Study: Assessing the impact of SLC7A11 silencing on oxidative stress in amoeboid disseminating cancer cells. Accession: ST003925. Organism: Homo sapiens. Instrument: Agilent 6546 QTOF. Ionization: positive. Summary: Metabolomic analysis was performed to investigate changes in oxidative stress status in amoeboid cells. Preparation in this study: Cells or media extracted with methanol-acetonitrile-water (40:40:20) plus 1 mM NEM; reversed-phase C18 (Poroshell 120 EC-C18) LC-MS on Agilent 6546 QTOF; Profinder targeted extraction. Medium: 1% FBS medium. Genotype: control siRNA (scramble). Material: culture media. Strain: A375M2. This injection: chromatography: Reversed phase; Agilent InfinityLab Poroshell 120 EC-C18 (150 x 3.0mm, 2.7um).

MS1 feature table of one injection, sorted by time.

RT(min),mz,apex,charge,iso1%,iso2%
9.23,718.976,6.9e3,-,-,-
9.23,957.312,6.3e3,-,-,-
9.23,193.093,6.1e3,-,-,-
9.25,147.043,4.9e4,1,11,-
9.25,593.211,3.5e4,1,29,8
9.25,351.090,3.1e4,1,19,-
9.25,279.131,2.8e4,1,17,-
9.25,146.059,2.4e4,1,15,-
9.25,108.055,2.2e4,-,-,-
9.25,106.064,2.1e4,-,-,-
9.25,121.064,2.0e4,-,-,-
9.25,635.223,1.8e4,1,41,-
9.25,118.064,1.7e4,-,-,-
9.25,390.130,1.7e4,-,-,-
9.25,696.997,1.6e4,1,20,-
9.25,615.193,1.5e4,-,-,-
9.25,505.058,1.5e4,-,-,-
9.25,118.040,1.1e4,-,-,-
9.25,330.063,9.5e3,-,-,-
9.25,174.021,9.0e3,-,-,-
9.25,137.058,8.3e3,-,-,-
9.25,133.051,8.1e3,-,-,-
9.25,233.126,8.0e3,-,-,-
9.25,208.095,8.0e3,-,-,-
9.25,1059.874,7.8e3,-,-,-
9.25,143.080,7.7e3,-,-,-
9.25,145.066,7.7e3,-,-,-
9.25,507.048,6.9e3,-,-,-
9.25,289.116,6.3e3,-,-,-
9.25,1060.207,6.3e3,-,-,-
9.26,243.168,2.2e4,-,-,-
9.26,289.173,1.8e4,-,-,-
9.26,422.138,9.2e3,-,-,-
9.26,471.349,7.7e3,-,-,-
9.26,558.983,7.3e3,-,-,-
9.28,408.167,4.7e4,1,26,7
9.28,891.450,9.3e3,2,81,-
9.28,338.078,7.9e3,-,-,-
9.28,891.704,7.2e3,-,-,-
9.28,438.147,7.2e3,-,-,-
